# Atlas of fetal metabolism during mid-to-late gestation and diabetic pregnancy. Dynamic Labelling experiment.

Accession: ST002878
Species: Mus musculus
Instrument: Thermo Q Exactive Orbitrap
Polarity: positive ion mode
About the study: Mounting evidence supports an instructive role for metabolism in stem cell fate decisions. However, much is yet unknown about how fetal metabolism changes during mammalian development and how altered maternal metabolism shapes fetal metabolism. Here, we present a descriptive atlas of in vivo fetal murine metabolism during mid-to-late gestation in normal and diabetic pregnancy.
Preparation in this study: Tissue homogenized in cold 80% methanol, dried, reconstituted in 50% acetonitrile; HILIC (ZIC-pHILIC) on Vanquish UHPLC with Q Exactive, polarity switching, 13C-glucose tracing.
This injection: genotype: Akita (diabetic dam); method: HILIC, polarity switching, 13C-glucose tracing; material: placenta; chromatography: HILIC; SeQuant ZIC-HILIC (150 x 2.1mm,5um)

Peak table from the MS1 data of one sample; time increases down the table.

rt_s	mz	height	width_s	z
472	264.0387	3.6e4	17	-
472	378.0699	3.4e4	17	-
472	193.0942	3.1e4	53	-
472	527.0683	3.1e4	17	-
472	363.1352	2.7e4	13	-
472	360.0596	2.0e4	17	-
472	245.0604	1.9e4	17	-
472	270.0998	1.9e4	17	-
472	213.0152	1.9e4	43	-
472	144.9927	1.5e4	46	-
472	260.0520	1.3e4	14	-
472	331.0437	1.1e4	20	-
472	212.0326	8.3e3	34	-
475	97.0287	7.0e4	50	-
475	347.0237	3.9e4	20	-
475	216.0138	3.7e4	17	-
475	100.0508	3.7e4	14	-
475	282.1174	3.6e4	20	-
475	189.0976	3.1e4	17	-
475	73.0401	2.6e4	14	-
475	112.1162	2.6e4	205	-
475	304.0991	2.3e4	20	-
475	72.0562	2.0e4	14	-
475	136.0479	2.0e4	14	-
475	140.0104	2.0e4	47	-
475	320.0730	1.4e4	13	-
475	302.0623	1.1e4	17	-
475	332.1553	7.6e3	14	-
478	246.1553	7.9e4	17	-
478	450.1566	5.6e4	14	-
478	284.0521	3.9e4	20	-
478	674.0319	3.4e4	10	-
478	134.0809	3.1e4	17	-
478	646.0421	3.1e4	14	-
478	263.0729	2.4e4	34	-
478	229.0873	2.0e4	14	-
478	546.2008	1.7e4	40	-
478	428.1750	1.6e4	14	-
478	572.0653	1.0e4	14	-
478	374.1196	8.3e3	17	-
478	114.1278	6.7e3	43	-
482	168.0652	5.9e4	20	-
482	576.1912	5.1e4	24	1
482	584.1567	3.4e4	33	-
482	239.0309	3.2e4	17	-
482	637.1340	2.9e4	17	-
482	126.0548	2.8e4	24	-
482	217.0811	2.8e4	20	-
482	426.9891	2.3e4	17	-
482	614.1074	2.2e4	17	-
482	123.0439	1.9e4	20	-
482	212.0797	1.8e4	40	-
482	187.0790	1.7e4	14	-
482	422.0345	1.7e4	20	-
482	246.0789	1.6e4	34	-
482	625.1132	1.6e4	17	-
482	306.0475	1.5e4	17	-
482	393.1180	1.4e4	47	-
482	96.0447	1.3e4	40	-
482	124.0392	1.1e4	240	-
482	429.0555	1.0e4	14	-
482	257.0735	6.9e3	14	-
485	325.1117	7.4e4	27	1
485	293.0831	4.4e4	17	-
485	248.1595	3.6e4	20	-
485	235.0916	3.5e4	24	-
485	284.1707	3.0e4	14	-
485	163.0601	2.7e4	34	-
485	85.0288	1.5e4	30	-
485	242.0781	1.0e4	14	-
485	167.9793	1.0e4	23	-
485	387.0979	5.6e3	17	-
489	749.1052	8.1e4	17	-
489	172.0713	7.8e4	17	-
489	102.0552	7.7e4	23	-
489	207.9717	4.3e4	17	-
489	164.0735	4.2e4	14	-
489	771.0872	3.9e4	14	-
489	262.1024	2.8e4	27	-
489	221.0762	2.3e4	16	-
489	732.5418	2.2e4	32	-
489	546.0265	2.2e4	14	-
489	112.1082	2.0e4	76	-
489	506.1226	1.5e4	14	-
489	342.1381	1.3e4	20	-
489	371.1243	1.3e4	23	-
489	115.0389	1.2e4	19	-
489	277.0941	1.2e4	23	-
492	450.0168	8.0e4	19	-
492	130.1589	7.6e4	23	-
492	179.9819	5.4e4	20	-
492	182.0573	4.8e4	17	-
492	212.1049	4.7e4	27	-
492	276.1656	4.1e4	30	-
492	348.9900	3.3e4	20	-
492	201.9639	2.7e4	30	-
492	142.0201	2.3e4	16	-
492	231.0259	2.2e4	19	-
492	180.0866	2.1e4	26	-
492	591.0354	2.1e4	16	-
